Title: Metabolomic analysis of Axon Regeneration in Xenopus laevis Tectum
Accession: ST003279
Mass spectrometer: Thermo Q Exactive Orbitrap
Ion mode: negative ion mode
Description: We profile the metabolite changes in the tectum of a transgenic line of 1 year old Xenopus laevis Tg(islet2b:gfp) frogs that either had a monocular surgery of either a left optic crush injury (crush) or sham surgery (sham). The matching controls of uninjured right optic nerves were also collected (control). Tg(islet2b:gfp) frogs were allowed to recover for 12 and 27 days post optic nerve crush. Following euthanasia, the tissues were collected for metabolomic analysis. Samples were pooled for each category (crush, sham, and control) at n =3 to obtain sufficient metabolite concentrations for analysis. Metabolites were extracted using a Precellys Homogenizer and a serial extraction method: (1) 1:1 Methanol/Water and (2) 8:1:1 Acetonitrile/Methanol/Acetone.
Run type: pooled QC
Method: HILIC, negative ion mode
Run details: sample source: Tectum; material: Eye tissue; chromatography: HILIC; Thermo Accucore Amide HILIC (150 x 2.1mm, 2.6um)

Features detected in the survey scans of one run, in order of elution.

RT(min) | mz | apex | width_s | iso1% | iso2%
1.84 | 152.9247 | 2.5e3 | 12 | - | -
1.84 | 265.8774 | 2.4e3 | 16 | - | -
1.84 | 234.7614 | 2.3e3 | 12 | - | -
1.84 | 144.8927 | 2.2e3 | 22 | - | -
1.84 | 165.9056 | 1.9e3 | 28 | - | -
1.84 | 229.7909 | 1.8e3 | 26 | - | -
1.84 | 310.7336 | 1.7e3 | 16 | - | -
1.84 | 216.8216 | 1.7e3 | 57 | - | -
1.84 | 789.5414 | 1.6e3 | 19 | - | -
1.84 | 148.9048 | 1.5e3 | 32 | - | -
1.84 | 171.8311 | 1.5e3 | 29 | - | -
1.84 | 139.8960 | 1.3e3 | 14 | - | -
1.84 | 185.8685 | 1.1e3 | 9 | - | -
1.84 | 195.8505 | 1.1e3 | 24 | - | -
1.88 | 169.8329 | 4.0e3 | 34 | - | -
1.88 | 213.9823 | 4.0e3 | 54 | - | -
1.88 | 177.8649 | 3.6e3 | 29 | - | -
1.88 | 172.0815 | 2.0e3 | 24 | - | -
1.88 | 194.8552 | 1.6e3 | 45 | - | -
1.88 | 100.9036 | 1.5e3 | 14 | - | -
1.88 | 158.8700 | 1.5e3 | 24 | - | -
1.88 | 197.7673 | 1.3e3 | 25 | - | -
1.88 | 156.8728 | 1.3e3 | 16 | - | -
1.91 | 87.7285 | 1.0e3 | 28 | - | -
1.94 | 80.9155 | 3.7e3 | 8 | - | -
1.94 | 112.9909 | 1.3e3 | 40 | - | -
1.98 | 138.8592 | 1.8e4 | 12 | - | -
1.98 | 191.8546 | 1.5e4 | 12 | - | -
1.98 | 172.0833 | 7.6e3 | 36 | - | -
1.98 | 224.8033 | 6.3e3 | 10 | - | -
1.98 | 108.9345 | 2.2e3 | 22 | - | -
1.98 | 468.0777 | 1.2e3 | 17 | - | -
2.00 | 191.0000 | 1.6e4 | 78 | - | -
2.00 | 168.9887 | 1.6e4 | 94 | - | -
2.00 | 267.7483 | 1.5e4 | 10 | - | -
2.00 | 173.0844 | 1.3e4 | 21 | - | -
2.00 | 138.0046 | 1.3e4 | 15 | - | -
2.00 | 135.9700 | 1.2e4 | 20 | - | -
2.00 | 269.7463 | 1.0e4 | 8 | - | -
2.00 | 201.8212 | 8.6e3 | 13 | - | -
2.00 | 265.7503 | 8.1e3 | 10 | - | -
2.00 | 258.9849 | 7.8e3 | 97 | - | -
2.00 | 199.8230 | 5.8e3 | 8 | - | -
2.00 | 156.0559 | 5.2e3 | 17 | - | -
2.00 | 271.7440 | 3.6e3 | 8 | - | -
2.00 | 286.0891 | 3.4e3 | 30 | - | -
2.00 | 144.8940 | 3.0e3 | 24 | - | -
2.00 | 197.8176 | 2.8e3 | 15 | - | -
2.00 | 203.8194 | 2.8e3 | 17 | - | -
2.00 | 195.7377 | 2.6e3 | 36 | - | -
2.00 | 351.9110 | 2.3e3 | 19 | - | -
2.00 | 187.8938 | 2.1e3 | 16 | - | -
2.00 | 311.6978 | 1.9e3 | 10 | - | -
2.00 | 169.8488 | 1.8e3 | 13 | - | -
2.00 | 508.7051 | 1.7e3 | 39 | - | -
2.00 | 498.2803 | 1.6e3 | 46 | - | -
2.00 | 483.6343 | 1.4e3 | 8 | - | -
2.00 | 195.7950 | 1.4e3 | 47 | - | -
2.00 | 129.9884 | 1.2e3 | 15 | - | -
2.04 | 204.7911 | 1.7e4 | 23 | - | -
2.04 | 206.7890 | 1.6e4 | 23 | - | -
2.04 | 144.9909 | 1.6e4 | 21 | - | -
2.04 | 182.8100 | 1.5e4 | 12 | - | -
2.04 | 220.7666 | 1.5e4 | 17 | - | -
2.04 | 134.0462 | 1.4e4 | 10 | - | -
2.04 | 231.8104 | 1.3e4 | 13 | - | -
2.04 | 233.8083 | 1.3e4 | 21 | - | -
2.04 | 249.0994 | 1.3e4 | 54 | - | -
2.04 | 208.7862 | 1.0e4 | 21 | - | -
2.04 | 594.3227 | 9.1e3 | 22 | 29 | -
2.04 | 298.9432 | 8.6e3 | 87 | - | -
2.04 | 226.7607 | 6.9e3 | 19 | - | -
2.04 | 109.9985 | 6.5e3 | 23 | - | -
2.04 | 235.8054 | 4.7e3 | 11 | - | -
2.04 | 197.7337 | 3.4e3 | 24 | - | -
2.04 | 131.0353 | 3.1e3 | 22 | - | -
2.04 | 268.7772 | 2.9e3 | 19 | - | -
2.04 | 485.6318 | 2.7e3 | 12 | - | -
2.04 | 112.9525 | 2.7e3 | 23 | - | -
2.04 | 249.7892 | 2.5e3 | 23 | - | -
2.04 | 112.9717 | 2.4e3 | 30 | - | -
2.04 | 113.0013 | 2.1e3 | 22 | - | -
2.04 | 296.9817 | 2.0e3 | 77 | - | -
2.04 | 167.8508 | 1.9e3 | 30 | - | -
2.04 | 166.0151 | 1.8e3 | 34 | - | -
2.04 | 266.7796 | 1.7e3 | 20 | - | -
2.04 | 264.7646 | 1.7e3 | 23 | - | -
2.04 | 199.7291 | 1.6e3 | 38 | - | -
2.04 | 195.8406 | 1.6e3 | 20 | - | -
2.04 | 308.9818 | 1.5e3 | 41 | - | -
2.04 | 121.9985 | 1.5e3 | 41 | - | -
2.04 | 210.7832 | 1.4e3 | 23 | - | -
2.04 | 459.1767 | 1.4e3 | 49 | - | -
2.04 | 195.8272 | 1.3e3 | 82 | - | -
2.04 | 90.9791 | 1.0e3 | 16 | - | -
2.04 | 91.0256 | 1.0e3 | 20 | - | -
2.08 | 105.9593 | 1.8e4 | 48 | - | -
2.08 | 82.9529 | 1.8e4 | 11 | - | -
2.08 | 237.7650 | 1.6e4 | 23 | - | -
2.08 | 289.7030 | 1.1e4 | 19 | - | -
2.08 | 301.7694 | 3.3e3 | 23 | - | -
2.08 | 484.2645 | 1.9e3 | 29 | - | -
2.08 | 262.7670 | 1.3e3 | 10 | - | -
2.08 | 272.0447 | 1.1e3 | 34 | - | -
2.08 | 158.9871 | 1.1e3 | 27 | - | -
2.11 | 283.7100 | 1.3e4 | 19 | - | -
2.11 | 126.9213 | 1.2e4 | 17 | - | -
2.11 | 102.9557 | 1.1e4 | 13 | - | -
2.11 | 98.9478 | 3.9e3 | 22 | - | -
2.11 | 104.9527 | 3.2e3 | 24 | - | -
2.11 | 250.7390 | 2.6e3 | 21 | - | -
2.11 | 195.8390 | 2.4e3 | 29 | - | -
2.11 | 331.6555 | 2.1e3 | 11 | - | -
2.11 | 326.1881 | 1.0e3 | 19 | - | -
2.11 | 87.7211 | 9.9e2 | 32 | - | -
2.14 | 251.7870 | 4.2e3 | 21 | - | -
2.14 | 112.9975 | 2.8e3 | 34 | - | -
2.14 | 165.8937 | 1.9e3 | 18 | - | -
2.14 | 213.9731 | 1.7e3 | 15 | - | -
2.14 | 248.7411 | 1.5e3 | 13 | - | -
2.14 | 293.1795 | 1.4e3 | 23 | - | -
2.14 | 296.0593 | 1.2e3 | 13 | - | -
2.17 | 148.9517 | 1.7e4 | 7 | - | -
2.17 | 224.9825 | 1.5e4 | 7 | - | -
2.17 | 208.9875 | 8.8e3 | 125 | - | -
2.17 | 353.0762 | 6.6e3 | 21 | - | -
2.17 | 210.9831 | 3.2e3 | 31 | - | -
2.17 | 245.9888 | 3.2e3 | 92 | - | -
2.20 | 344.9794 | 1.5e4 | 153 | - | -
2.20 | 834.5092 | 2.2e3 | 17 | 57 | -
2.20 | 113.0167 | 2.1e3 | 52 | - | -
2.20 | 409.1829 | 1.6e3 | 19 | - | -
2.20 | 387.0266 | 1.6e3 | 27 | - | -
2.20 | 425.1101 | 1.5e3 | 25 | - | -
2.20 | 427.1077 | 1.3e3 | 15 | - | -
2.20 | 251.1150 | 1.1e3 | 13 | - | -
2.20 | 279.0561 | 1.1e3 | 15 | - | -
2.20 | 87.7169 | 9.9e2 | 25 | - | -
2.20 | 270.7746 | 9.1e2 | 15 | - | -
2.22 | 299.7719 | 2.1e3 | 18 | - | -
2.22 | 215.9710 | 2.0e3 | 14 | - | -
2.22 | 308.9982 | 1.3e3 | 47 | - | -
2.26 | 135.9700 | 1.5e4 | 17 | - | -
2.26 | 124.9233 | 1.4e4 | 21 | - | -
2.26 | 197.0424 | 1.3e4 | 23 | - | -
2.26 | 78.9176 | 1.2e4 | 12 | - | -
2.26 | 91.0043 | 1.2e4 | 12 | - | -
2.26 | 80.9156 | 1.1e4 | 14 | - | -
2.26 | 102.9556 | 1.0e4 | 6 | - | -
2.26 | 180.0521 | 7.6e3 | 36 | - | -
2.26 | 248.0401 | 6.4e3 | 34 | - | -
2.26 | 196.9465 | 4.7e3 | 28 | - | -
2.26 | 362.9700 | 4.5e3 | 92 | - | -
2.26 | 172.0203 | 2.8e3 | 14 | - | -
2.26 | 195.9914 | 1.6e3 | 12 | - | -
2.26 | 233.9434 | 1.3e3 | 19 | - | -
2.26 | 259.0951 | 1.3e3 | 26 | - | -
2.26 | 428.1218 | 8.6e2 | 15 | - | -
2.30 | 84.9499 | 1.8e4 | 17 | - | -
2.30 | 85.9983 | 1.2e4 | 14 | - | -
2.30 | 135.0037 | 1.0e4 | 10 | - | -
2.30 | 170.0232 | 9.4e3 | 23 | - | -
2.30 | 98.9479 | 4.9e3 | 23 | - | -
2.30 | 104.9527 | 3.9e3 | 13 | - | -
2.30 | 92.9268 | 3.7e3 | 27 | - | -
2.30 | 89.0232 | 2.6e3 | 28 | - | -
2.30 | 100.9449 | 2.1e3 | 46 | - | -
2.30 | 98.9056 | 1.2e3 | 18 | - | -
2.30 | 187.0047 | 1.2e3 | 15 | - | -
2.30 | 137.9659 | 9.9e2 | 12 | - | -
2.33 | 218.0083 | 2.0e3 | 31 | - | -
2.33 | 112.9769 | 1.2e3 | 23 | - | -
2.33 | 345.9827 | 1.2e3 | 17 | - | -
2.33 | 280.9831 | 1.2e3 | 12 | - | -
2.33 | 139.0061 | 1.1e3 | 12 | - | -
2.36 | 84.9894 | 1.6e4 | 16 | - | -
2.36 | 148.9517 | 1.1e4 | 13 | - | -
2.36 | 90.9930 | 2.3e3 | 13 | - | -
2.36 | 187.8624 | 1.5e3 | 7 | - | -
2.36 | 230.9860 | 1.5e3 | 71 | - | -
2.36 | 190.9967 | 9.3e2 | 36 | - | -
2.39 | 172.0833 | 1.2e4 | 19 | - | -
2.39 | 112.9718 | 2.3e3 | 26 | - | -
2.39 | 238.9316 | 1.5e3 | 40 | - | -
2.39 | 304.1418 | 1.1e3 | 15 | - | -
2.39 | 378.1251 | 9.3e2 | 28 | - | -
2.42 | 157.8717 | 1.0e4 | 23 | - | -
2.42 | 138.8592 | 8.8e3 | 7 | - | -
2.42 | 156.0559 | 8.2e3 | 13 | - | -
2.42 | 109.9985 | 4.8e3 | 20 | - | -
2.42 | 172.1087 | 2.0e3 | 15 | - | -
2.42 | 288.0829 | 1.2e3 | 15 | - | -
2.45 | 138.0046 | 1.1e4 | 37 | - | -
2.45 | 223.7984 | 1.0e4 | 15 | - | -
2.45 | 286.0727 | 3.2e3 | 66 | - | -
2.45 | 141.0197 | 3.1e3 | 54 | - | -
2.45 | 172.0268 | 2.9e3 | 19 | - | -
2.45 | 131.0351 | 2.7e3 | 11 | - | -
2.45 | 197.7798 | 2.2e3 | 10 | - | -
2.45 | 235.0763 | 1.8e3 | 16 | - | -
2.45 | 113.0015 | 1.6e3 | 28 | - | -
2.45 | 195.7986 | 1.4e3 | 15 | - | -
2.45 | 405.2049 | 1.4e3 | 18 | - | -
2.45 | 172.0979 | 1.3e3 | 17 | - | -
2.45 | 87.7172 | 1.1e3 | 11 | - | -
2.52 | 138.8592 | 9.4e3 | 8 | - | -
2.52 | 145.9489 | 3.1e3 | 17 | - | -
2.52 | 160.9945 | 1.8e3 | 52 | - | -
2.52 | 194.1029 | 1.8e3 | 13 | - | -
2.52 | 226.8012 | 1.7e3 | 15 | - | -
2.52 | 159.8860 | 1.4e3 | 15 | - | -
2.52 | 140.9118 | 1.3e3 | 19 | - | -
2.52 | 126.8799 | 1.3e3 | 8 | - | -
2.52 | 181.8993 | 1.2e3 | 18 | - | -
2.52 | 748.5298 | 1.1e3 | 17 | - | -
2.55 | 267.9531 | 1.2e3 | 34 | - | -
2.58 | 172.0833 | 1.8e4 | 27 | - | -
2.58 | 156.0558 | 1.0e4 | 11 | - | -
2.58 | 181.0361 | 9.4e3 | 9 | - | -
2.58 | 190.0538 | 3.2e3 | 15 | - | -
2.58 | 286.0919 | 1.4e3 | 21 | - | -
2.58 | 400.9097 | 1.3e3 | 13 | - | -
2.58 | 130.9567 | 1.3e3 | 21 | - | -
2.58 | 188.9811 | 1.1e3 | 11 | - | -
2.58 | 127.0003 | 1.1e3 | 13 | - | -
2.58 | 462.9638 | 1.1e3 | 25 | - | -
2.61 | 135.9700 | 1.8e4 | 17 | - | -
2.64 | 105.0182 | 5.0e3 | 19 | - | -
2.64 | 87.7219 | 1.6e3 | 23 | - | -
2.64 | 345.9828 | 1.5e3 | 70 | - | -
2.64 | 240.9940 | 7.5e2 | 17 | - | -
2.70 | 164.0040 | 1.5e4 | 8 | - | -
2.70 | 235.9260 | 1.0e4 | 16 | - | -
2.70 | 259.0013 | 5.6e3 | 92 | - | -
2.70 | 112.9524 | 2.4e3 | 23 | - | -
2.70 | 218.0877 | 2.3e3 | 9 | - | -
2.70 | 159.0067 | 1.4e3 | 16 | - | -
2.70 | 87.7184 | 1.1e3 | 26 | - | -
2.78 | 194.9882 | 1.9e4 | 15 | - | -
2.80 | 259.8165 | 1.9e4 | 40 | - | -
2.80 | 167.9311 | 1.8e4 | 27 | - | -
2.80 | 156.0559 | 1.7e4 | 8 | - | -
2.80 | 171.0072 | 1.5e4 | 20 | - | -
2.80 | 206.0125 | 1.4e4 | 49 | - | -
2.80 | 218.1031 | 1.2e4 | 27 | - | -
2.80 | 228.9939 | 9.4e3 | 21 | - | -
2.80 | 203.0183 | 8.8e3 | 10 | - | -
2.80 | 109.9985 | 7.0e3 | 35 | - | -
2.80 | 173.0042 | 5.2e3 | 24 | - | -
2.80 | 286.0892 | 5.0e3 | 18 | - | -
2.80 | 436.0718 | 4.5e3 | 35 | - | -
2.80 | 329.1315 | 4.4e3 | 66 | - | -
2.80 | 235.0894 | 4.3e3 | 18 | - | -
2.80 | 121.9430 | 4.3e3 | 27 | - | -
2.80 | 281.0994 | 4.2e3 | 10 | - | -
2.80 | 172.0269 | 4.1e3 | 21 | - | -
2.80 | 198.0264 | 4.1e3 | 14 | - | -
2.80 | 254.0802 | 3.9e3 | 30 | - | -
2.80 | 387.0783 | 3.6e3 | 40 | - | -
2.80 | 433.2362 | 3.6e3 | 35 | - | -
2.80 | 172.1105 | 3.5e3 | 14 | - | -
2.80 | 199.7977 | 3.5e3 | 20 | - | -
2.80 | 137.9936 | 3.2e3 | 29 | - | -
2.80 | 271.0064 | 3.2e3 | 12 | - | -
2.80 | 378.9454 | 3.2e3 | 20 | - | -
2.80 | 237.0904 | 3.1e3 | 34 | - | -
2.80 | 218.0991 | 3.1e3 | 16 | - | -
2.80 | 235.0772 | 3.1e3 | 24 | - | -
2.80 | 419.2207 | 3.0e3 | 10 | - | -
2.80 | 281.1258 | 3.0e3 | 32 | - | -
2.80 | 332.1232 | 2.9e3 | 44 | - | -
2.80 | 217.8654 | 2.6e3 | 42 | - | -
2.80 | 302.0651 | 2.6e3 | 16 | - | -
2.80 | 380.9425 | 2.6e3 | 22 | - | -
2.80 | 172.0767 | 2.4e3 | 6 | - | -
2.80 | 192.9894 | 2.3e3 | 31 | - | -
2.80 | 250.1028 | 2.1e3 | 38 | - | -
2.80 | 208.0695 | 2.1e3 | 24 | - | -
2.80 | 332.0965 | 2.0e3 | 15 | - | -
2.80 | 432.0968 | 1.9e3 | 82 | - | -
2.80 | 259.0951 | 1.8e3 | 22 | - | -
2.80 | 232.9299 | 1.7e3 | 31 | - | -
2.80 | 176.8363 | 1.6e3 | 12 | - | -
2.80 | 288.0822 | 1.6e3 | 16 | - | -
2.80 | 191.9967 | 1.3e3 | 19 | - | -
2.80 | 192.0509 | 1.1e3 | 16 | - | -
2.80 | 387.0266 | 1.0e3 | 23 | - | -
2.84 | 163.9849 | 3.4e3 | 125 | - | -
2.84 | 197.8352 | 2.4e3 | 20 | - | -
2.84 | 112.9959 | 2.1e3 | 29 | - | -
2.84 | 195.8380 | 1.9e3 | 31 | - | -
2.84 | 183.9197 | 1.6e3 | 14 | - | -
2.84 | 87.7248 | 1.2e3 | 10 | - | -
2.87 | 132.0194 | 1.6e3 | 51 | - | -
2.87 | 387.2308 | 1.6e3 | 48 | - | -
2.90 | 102.9556 | 1.3e4 | 6 | - | -
2.90 | 94.0035 | 9.9e3 | 36 | - | -
2.90 | 188.8971 | 6.2e3 | 20 | - | -
2.90 | 190.8940 | 4.1e3 | 20 | - | -
2.90 | 75.0075 | 3.6e3 | 10 | - | -
2.90 | 309.0667 | 2.2e3 | 36 | - | -
2.90 | 182.0394 | 1.8e3 | 25 | - | -
2.90 | 236.9791 | 1.4e3 | 18 | - | -
2.90 | 439.2471 | 1.3e3 | 20 | - | -
2.90 | 373.2151 | 1.2e3 | 20 | - | -
2.90 | 116.0243 | 1.2e3 | 14 | - | -
2.93 | 518.0747 | 2.8e3 | 33 | - | -
2.93 | 197.7961 | 1.4e3 | 56 | - | -
2.93 | 195.9915 | 1.1e3 | 17 | - | -
2.97 | 129.9748 | 1.7e4 | 12 | - | -
2.97 | 148.9517 | 1.2e4 | 8 | - | -
2.97 | 248.9733 | 6.3e3 | 34 | - | -
2.97 | 197.8249 | 1.6e3 | 24 | - | -
2.97 | 165.8357 | 1.4e3 | 35 | - | -
3.00 | 153.9913 | 1.2e4 | 35 | - | -
3.00 | 262.9762 | 9.2e3 | 98 | - | -
3.00 | 162.9021 | 5.0e3 | 29 | - | -
3.00 | 150.9408 | 3.4e3 | 26 | - | -
3.00 | 197.7785 | 3.4e3 | 11 | - | -
3.00 | 164.8991 | 3.3e3 | 29 | - | -
3.00 | 332.9223 | 2.9e3 | 29 | - | -
3.00 | 197.8365 | 2.8e3 | 14 | - | -
3.00 | 595.3260 | 2.6e3 | 31 | - | -
3.00 | 90.0086 | 2.5e3 | 26 | - | -
3.00 | 208.0591 | 2.4e3 | 38 | - | -
3.00 | 272.0624 | 2.3e3 | 21 | - | -
3.00 | 299.1000 | 1.9e3 | 16 | - | -
3.00 | 468.0779 | 1.6e3 | 49 | - | -
3.00 | 230.9861 | 1.5e3 | 39 | - | -
3.00 | 325.1076 | 1.4e3 | 16 | - | -
3.00 | 266.1515 | 1.3e3 | 26 | - | -
3.04 | 314.1126 | 1.8e4 | 35 | 13 | -
3.04 | 277.1309 | 1.8e4 | 40 | 16 | -
3.04 | 300.0970 | 1.8e4 | 32 | 15 | -
3.04 | 156.0559 | 1.8e4 | 10 | - | -
3.04 | 249.0994 | 1.5e4 | 14 | - | -
3.04 | 263.1152 | 1.5e4 | 49 | 13 | -
3.04 | 138.8592 | 1.4e4 | 17 | - | -
3.04 | 219.8551 | 1.3e4 | 21 | - | -
3.04 | 118.0036 | 1.2e4 | 86 | - | -
3.04 | 119.9459 | 1.2e4 | 29 | - | -
3.04 | 135.0038 | 1.1e4 | 17 | - | -
3.04 | 180.8990 | 1.1e4 | 29 | - | -
3.04 | 221.8522 | 1.1e4 | 17 | - | -
3.04 | 418.0813 | 1.1e4 | 42 | 17 | -
3.04 | 199.8094 | 1.0e4 | 21 | - | -
3.04 | 110.9989 | 1.0e4 | 36 | - | -
3.04 | 199.7996 | 9.7e3 | 26 | - | -
3.04 | 155.9697 | 9.0e3 | 12 | - | -
3.04 | 121.0033 | 8.8e3 | 33 | - | -
3.04 | 199.8000 | 8.5e3 | 28 | - | -
3.04 | 287.0783 | 8.4e3 | 19 | - | -
3.04 | 321.1031 | 7.2e3 | 12 | - | -
3.04 | 231.0709 | 6.8e3 | 59 | - | -
3.04 | 408.1795 | 6.7e3 | 17 | - | -
3.04 | 166.8325 | 6.7e3 | 27 | - | -
3.04 | 284.0811 | 6.5e3 | 15 | - | -
3.04 | 368.0843 | 6.5e3 | 29 | - | -
3.04 | 270.0655 | 6.5e3 | 29 | - | -
3.04 | 275.8244 | 6.0e3 | 33 | - | -
3.04 | 135.0190 | 6.0e3 | 53 | - | -
3.04 | 118.0135 | 5.9e3 | 24 | - | -
3.04 | 300.9798 | 5.4e3 | 44 | - | -
3.04 | 172.8671 | 5.4e3 | 17 | - | -
3.04 | 179.8414 | 5.4e3 | 15 | - | -
3.04 | 163.8463 | 5.2e3 | 30 | - | -
3.04 | 203.8441 | 5.1e3 | 19 | - | -
3.04 | 438.2437 | 4.8e3 | 30 | - | -
3.04 | 180.9887 | 4.3e3 | 103 | - | -
3.04 | 169.9282 | 4.3e3 | 38 | - | -
3.04 | 252.1088 | 4.2e3 | 17 | - | -
3.04 | 172.1076 | 3.6e3 | 8 | - | -
3.04 | 300.0315 | 3.5e3 | 14 | - | -
3.04 | 157.8623 | 3.4e3 | 21 | - | -
3.04 | 131.9893 | 3.4e3 | 31 | - | -
3.04 | 197.7802 | 3.3e3 | 15 | - | -
3.04 | 256.8220 | 3.3e3 | 28 | - | -
3.04 | 257.0468 | 3.3e3 | 19 | - | -
3.04 | 140.9118 | 3.2e3 | 26 | - | -
3.04 | 423.2076 | 3.2e3 | 19 | - | -
3.04 | 157.9668 | 3.2e3 | 17 | - | -
3.04 | 224.8034 | 3.2e3 | 12 | - | -
3.04 | 253.8269 | 3.2e3 | 18 | - | -
3.04 | 112.9969 | 2.8e3 | 8 | - | -
3.04 | 308.1715 | 2.3e3 | 35 | - | -
3.04 | 130.9915 | 2.3e3 | 92 | - | -
3.04 | 297.8694 | 2.3e3 | 24 | - | -
3.04 | 159.8445 | 2.2e3 | 26 | - | -
3.04 | 159.8592 | 2.2e3 | 26 | - | -
3.04 | 118.0148 | 2.2e3 | 35 | - | -
3.04 | 219.8451 | 2.1e3 | 22 | - | -
3.04 | 139.0061 | 2.1e3 | 42 | - | -
3.04 | 251.1151 | 2.1e3 | 40 | - | -
3.04 | 238.9316 | 2.1e3 | 25 | - | -
3.04 | 124.9540 | 2.1e3 | 90 | - | -
3.04 | 231.9837 | 2.0e3 | 35 | - | -
3.04 | 243.7956 | 1.9e3 | 29 | - | -
3.04 | 248.8871 | 1.9e3 | 8 | - | -
3.04 | 71.5204 | 1.8e3 | 35 | - | -
3.04 | 498.2801 | 1.8e3 | 30 | - | -
